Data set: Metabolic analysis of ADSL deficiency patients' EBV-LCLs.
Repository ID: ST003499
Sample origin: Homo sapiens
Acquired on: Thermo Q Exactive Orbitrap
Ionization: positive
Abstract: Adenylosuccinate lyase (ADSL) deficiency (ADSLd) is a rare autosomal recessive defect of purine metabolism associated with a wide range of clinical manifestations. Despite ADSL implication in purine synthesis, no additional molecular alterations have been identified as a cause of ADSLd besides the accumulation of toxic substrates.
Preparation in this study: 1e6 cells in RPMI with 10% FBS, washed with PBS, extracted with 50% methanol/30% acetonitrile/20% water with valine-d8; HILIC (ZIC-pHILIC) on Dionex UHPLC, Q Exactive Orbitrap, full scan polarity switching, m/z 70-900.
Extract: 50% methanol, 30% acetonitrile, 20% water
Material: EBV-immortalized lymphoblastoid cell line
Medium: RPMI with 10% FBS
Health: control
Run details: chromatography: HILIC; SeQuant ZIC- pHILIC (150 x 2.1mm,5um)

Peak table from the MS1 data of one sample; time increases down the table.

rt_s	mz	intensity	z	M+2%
105	202.107	4.5e5	-	-
105	186.076	2.7e5	-	-
105	122.081	2.7e5	-	-
105	382.200	1.8e5	-	-
105	162.984	1.3e5	-	-
105	866.661	1.2e5	-	-
106	204.087	2.3e5	-	-
106	233.915	2.2e5	-	-
106	332.999	1.6e5	-	-
108	127.050	2.0e5	-	-
108	97.991	1.9e5	-	-
108	252.144	1.9e5	-	-
108	311.164	1.7e5	-	-
108	245.095	1.3e5	-	-
108	538.519	1.2e5	-	-
109	315.158	5.0e5	-	-
109	198.087	2.9e5	-	-
109	180.044	2.8e5	-	-
109	123.040	2.6e5	-	-
109	164.067	2.4e5	-	-
109	152.047	2.3e5	-	-
109	401.195	1.8e5	-	-
109	387.180	1.7e5	-	-
109	215.094	1.7e5	-	-
109	476.323	1.7e5	-	-
109	322.186	1.7e5	-	-
109	473.265	1.5e5	-	-
109	446.254	1.5e5	-	-
109	803.633	1.4e5	-	-
109	748.613	1.2e5	-	-
110	213.094	2.6e5	-	-
110	344.034	2.1e5	-	-
110	357.088	1.4e5	-	-
110	798.633	1.3e5	-	-
110	212.011	1.1e5	-	-
111	216.066	6.9e5	-	-
111	445.165	3.6e5	-	-
111	236.073	2.8e5	-	-
111	146.165	2.7e5	-	-
111	212.128	1.8e5	-	-
111	235.913	1.7e5	-	-
111	386.378	1.7e5	-	-
113	189.123	8.7e5	-	-
113	250.051	5.6e5	-	-
113	235.080	5.0e5	-	-
113	214.099	3.9e5	-	-
113	212.085	3.8e5	-	-
113	146.081	2.9e5	-	-
113	288.253	1.5e5	-	-
113	212.110	1.0e5	-	-
114	275.103	3.0e5	-	-
114	328.321	1.5e5	-	-
114	119.086	1.4e5	-	-
114	790.533	1.2e5	-	-
114	288.225	1.2e5	-	-
114	466.329	1.1e5	-	-
115	88.112	1.1e5	-	-
116	315.174	4.4e5	-	-
116	211.133	1.9e5	-	-
116	434.339	1.4e5	-	-
116	171.102	1.3e5	-	-
116	798.539	1.1e5	-	-
116	230.175	1.1e5	-	-
116	398.262	1.1e5	-	-
116	564.359	9.7e4	-	-
118	316.212	1.6e5	-	-
118	192.138	1.5e5	-	-
118	250.988	1.4e5	-	-
118	266.173	1.2e5	-	-
118	227.164	1.0e5	-	-
118	325.249	9.7e4	-	-
119	497.343	1.3e5	-	-
119	118.065	1.3e5	-	-
119	195.138	1.3e5	-	-
119	880.717	1.2e5	-	-
119	177.055	1.2e5	-	-
119	225.149	1.1e5	-	-
119	258.170	1.1e5	-	-
119	151.112	9.9e4	-	-
119	127.075	9.1e4	-	-
120	272.258	1.7e5	-	-
120	283.175	1.5e5	-	-
120	179.107	1.3e5	-	-
120	262.165	1.2e5	-	-
120	267.159	1.1e5	-	-
120	239.128	1.0e5	-	-
120	276.144	9.9e4	-	-
120	146.096	9.0e4	-	-
120	245.150	8.2e4	-	-
121	219.113	5.5e5	-	-
121	328.011	4.7e5	-	-
121	330.008	4.5e5	-	-
121	212.106	1.8e5	-	-
121	153.091	1.8e5	-	-
121	344.299	1.4e5	-	-
121	185.117	1.4e5	-	-
121	197.117	1.4e5	-	-
121	165.091	1.3e5	-	-
121	186.149	1.2e5	-	-
121	320.243	1.1e5	-	-
121	109.065	9.5e4	-	-
121	125.060	9.3e4	-	-
121	155.070	9.2e4	-	-
121	121.101	9.1e4	-	-
123	253.155	7.3e5	-	-
123	179.128	1.6e5	-	-
123	332.005	1.5e5	-	-
123	304.175	1.2e5	-	-
123	292.175	1.1e5	-	-
123	420.244	8.4e4	-	-
124	202.086	2.6e5	-	-
124	251.164	1.4e5	-	-
124	227.128	1.2e5	-	-
124	149.117	9.6e4	-	-
124	220.182	9.6e4	-	-
125	346.032	2.0e5	-	-
125	282.279	1.9e5	-	-
125	260.149	9.3e4	-	-
126	139.075	1.4e5	-	-
126	115.075	1.2e5	-	-
128	186.132	2.4e5	-	-
129	300.290	5.3e5	-	-
129	198.149	8.9e4	-	-
130	275.137	1.4e5	-	-
131	216.159	1.3e5	-	-
131	181.026	1.2e5	-	-
131	115.123	1.0e5	-	-
131	248.150	7.9e4	-	-
134	314.180	8.5e4	-	-
135	108.081	2.3e5	-	-
135	298.274	1.2e5	-	-
135	105.954	1.0e5	-	-
135	89.060	1.0e5	-	-
135	264.144	8.4e4	-	-
135	120.081	8.1e4	-	-
136	130.086	8.7e5	-	-
136	131.118	2.5e5	-	-
136	196.097	2.5e5	-	-
136	192.160	2.1e5	-	-
136	177.063	2.1e5	-	-
136	72.044	2.0e5	-	-
136	148.112	1.3e5	-	-
136	202.144	1.1e5	-	-
136	84.044	9.0e4	-	-
136	326.378	8.6e4	-	-
136	182.081	8.3e4	-	-
136	187.116	7.8e4	-	-
138	170.118	5.1e5	-	-
138	168.123	4.7e5	-	-
138	152.071	4.1e5	-	-
138	110.060	3.4e5	-	-
138	225.135	2.8e5	-	-
138	208.133	2.8e5	-	-
138	247.166	2.8e5	-	-
138	192.069	2.3e5	-	-
138	152.107	2.2e5	-	-
138	124.076	2.2e5	-	-
138	144.066	2.1e5	-	-
138	162.128	1.9e5	-	-
138	212.084	1.7e5	-	-
138	194.081	1.5e5	-	-
138	173.078	1.4e5	-	-
138	219.097	1.4e5	-	-
138	212.149	1.4e5	-	-
138	261.088	1.2e5	-	-
138	198.053	1.1e5	-	-
138	256.059	1.1e5	-	-
138	271.115	1.1e5	-	-
138	133.086	1.0e5	-	-
138	162.112	9.5e4	-	-
138	219.142	9.0e4	-	-
138	106.086	9.0e4	-	-
138	117.066	8.8e4	-	-
139	271.075	7.2e5	1	-
139	242.100	6.4e5	-	-
139	239.106	5.6e5	-	-
139	246.170	5.2e5	-	-
139	168.946	3.5e5	-	-
139	234.918	3.2e5	-	-
139	133.076	1.9e5	-	-
139	174.055	1.8e5	-	-
139	274.910	1.6e5	-	-
139	233.158	1.5e5	-	-
139	272.185	1.5e5	-	-
139	198.087	1.0e5	-	-
139	318.900	8.8e4	-	-
140	243.088	9.0e4	-	-
140	90.055	8.8e4	-	-
140	333.189	8.6e4	-	-
140	203.103	8.0e4	-	-
141	121.040	1.0e5	-	-
141	296.918	9.3e4	-	-
146	273.167	4.5e5	-	-
146	215.125	3.7e5	-	-
146	332.185	3.7e5	-	-
146	120.102	2.9e5	-	-
146	105.110	2.3e5	-	-
146	512.416	1.5e5	-	-
146	210.170	1.5e5	-	-
146	107.070	1.2e5	-	-
146	188.958	1.1e5	-	-
146	252.189	9.1e4	-	-
146	257.136	8.1e4	-	-
148	74.060	1.1e5	-	-
148	502.498	1.0e5	-	-
148	190.957	1.0e5	-	-
149	496.421	1.9e5	1	-
149	276.196	1.8e5	-	-
149	242.158	1.2e5	-	-
149	286.201	1.1e5	-	-
149	425.366	9.0e4	-	-
149	701.559	7.9e4	-	-
150	251.185	5.9e5	-	-
150	405.199	5.6e5	1	-
150	125.107	3.8e5	-	-
150	205.108	3.2e5	-	-
150	520.509	2.7e5	-	-
150	408.368	2.6e5	1	-
150	223.169	1.5e5	-	-
150	251.175	1.4e5	-	-
150	414.259	1.3e5	-	-
150	461.348	1.1e5	-	-
150	200.201	1.0e5	-	-
151	400.244	7.0e5	-	-
151	438.379	5.3e5	1	-
151	313.176	5.1e5	-	-
151	394.353	4.7e5	1	-
151	249.134	4.4e5	-	-
151	240.171	2.9e5	-	-
151	350.326	2.8e5	-	-
151	151.032	2.7e5	-	-
151	335.158	2.7e5	-	-
151	383.217	2.6e5	-	-
151	354.285	2.6e5	-	-
151	271.166	2.4e5	-	-
151	526.431	2.3e5	-	-
151	266.173	2.1e5	-	-
151	191.093	2.1e5	-	-
151	780.634	1.7e5	-	-
151	198.185	1.6e5	-	-
151	229.141	1.4e5	-	-
151	336.311	1.3e5	-	-
151	365.207	1.2e5	-	-
151	235.154	1.1e5	-	-
151	151.087	8.7e4	-	-
151	235.169	8.0e4	-	-
153	244.191	8.8e5	-	-
153	102.091	7.3e5	-	-
153	190.098	7.0e5	-	-
153	226.180	5.9e5	-	-
153	151.123	5.7e5	-	-
153	256.165	5.5e5	-	-
153	270.181	5.1e5	-	-
153	123.092	3.7e5	-	-
153	208.108	3.6e5	-	-
153	193.134	2.8e5	-	-
153	452.394	2.8e5	1	-
153	237.911	2.7e5	-	-
153	295.166	2.7e5	-	-
153	191.082	2.7e5	-	-
153	337.177	2.6e5	-	-
153	272.150	2.5e5	-	-
153	364.342	2.4e5	-	-
153	468.389	2.3e5	-	-
153	254.139	1.9e5	-	-
153	675.543	1.7e5	-	-
153	312.193	1.7e5	-	-
153	147.055	1.5e5	-	-
153	338.161	1.3e5	-	-
153	273.134	1.3e5	-	-
153	232.108	1.2e5	-	-
153	169.134	1.1e5	-	-
154	524.371	8.9e5	-	-
154	482.324	8.7e5	-	-
154	100.076	7.9e5	-	-
154	306.181	7.8e5	-	-
154	228.123	7.4e5	-	-
154	522.356	6.4e5	-	-
154	174.055	6.1e5	-	-
154	371.327	5.4e5	-	-
154	314.181	5.2e5	-	-
154	127.087	5.2e5	-	-
154	214.253	5.2e5	-	-
154	466.329	5.1e5	-	-
154	97.040	4.8e5	-	-
154	280.165	4.6e5	-	-
154	96.044	4.2e5	-	-
154	438.298	4.1e5	-	-
154	198.149	4.1e5	-	-
154	198.113	4.0e5	-	-
154	302.305	3.9e5	-	-
154	252.159	3.9e5	-	-
154	237.123	3.7e5	-	-
154	258.170	3.7e5	-	-
154	183.102	3.5e5	-	-
154	138.066	3.3e5	-	-
154	145.097	3.1e5	-	-
154	279.091	3.0e5	-	-
154	216.123	3.0e5	-	-
154	257.149	3.0e5	-	-
154	187.144	2.8e5	-	-
154	212.128	2.5e5	-	-
154	216.159	2.4e5	-	-
154	342.202	2.4e5	-	-
154	227.175	2.4e5	-	-
154	200.128	2.4e5	-	-
154	256.154	2.4e5	-	-
154	212.165	2.2e5	-	-
154	208.119	2.2e5	-	-
154	149.071	2.2e5	-	-
154	242.139	2.1e5	-	-
154	330.203	2.1e5	-	-
154	208.154	2.0e5	-	-
154	262.144	2.0e5	-	-
154	230.175	2.0e5	-	-
154	225.123	2.0e5	-	-
154	148.087	2.0e5	-	-
154	248.150	1.9e5	-	-
154	218.102	1.9e5	-	-
154	251.139	1.9e5	-	-
154	195.113	1.9e5	-	-
154	224.128	1.8e5	-	-
154	258.134	1.8e5	-	-
154	128.107	1.8e5	-	-
154	240.123	1.8e5	-	-
154	111.055	1.7e5	-	-
154	238.143	1.7e5	-	-
154	240.159	1.7e5	-	-
154	183.113	1.7e5	-	-
154	182.118	1.6e5	-	-
154	296.150	1.5e5	-	-
154	272.258	1.5e5	-	-
154	211.144	1.4e5	-	-
154	314.160	1.4e5	-	-
154	140.107	1.3e5	-	-
154	166.111	1.3e5	-	-
154	288.144	1.3e5	-	-
154	95.024	1.3e5	-	-
154	237.170	1.3e5	-	-
154	169.086	1.2e5	-	-
154	268.154	1.1e5	-	-
154	300.180	9.9e4	-	-
155	290.269	9.4e5	-	-
155	263.096	9.0e5	-	-
155	210.110	7.9e5	-	-
155	146.060	7.5e5	-	-
155	144.066	6.5e5	-	-
155	148.043	5.7e5	-	-
155	86.060	5.5e5	-	-
155	164.092	5.4e5	-	-
155	209.102	5.3e5	-	-
155	164.082	4.9e5	-	-
155	140.071	4.8e5	-	-
155	142.123	4.2e5	-	-
155	206.140	4.1e5	-	-
155	184.133	4.0e5	-	-
155	173.092	3.9e5	-	-
155	158.081	3.7e5	-	-
155	147.076	3.4e5	-	-
155	142.086	3.2e5	-	-
155	157.097	2.8e5	-	-
155	138.055	2.7e5	-	-
155	219.134	2.7e5	-	-
155	232.118	2.6e5	-	-
155	456.125	2.6e5	-	-
155	154.086	2.6e5	-	-
155	259.129	2.5e5	-	-
155	110.071	2.5e5	-	-
155	98.071	2.4e5	-	-
155	217.118	2.1e5	-	-
155	460.239	2.1e5	-	-
155	226.144	2.1e5	-	-
155	155.081	2.0e5	-	-
155	185.092	1.9e5	-	-
155	169.097	1.9e5	-	-
155	199.108	1.9e5	-	-
155	153.091	1.8e5	-	-
155	280.154	1.7e5	-	-
155	211.108	1.7e5	-	-
155	107.060	1.7e5	-	-
155	112.076	1.7e5	-	-
155	159.113	1.6e5	-	-
155	226.107	1.6e5	-	-
155	192.123	1.6e5	-	-
155	214.107	1.5e5	-	-
155	368.425	1.5e5	-	-
155	146.027	1.3e5	-	-
155	97.076	1.2e5	-	-
156	140.082	3.0e5	-	-
156	222.170	1.2e5	-	-
156	109.076	1.2e5	-	-
156	214.144	1.1e5	-	-
156	221.138	1.1e5	-	-
156	153.066	9.5e4	-	-
156	283.165	8.0e4	-	-
158	126.066	6.3e5	-	-
158	156.102	3.6e5	-	-
158	174.112	3.5e5	-	-
158	206.118	1.6e5	-	-
159	312.362	3.9e5	1	-
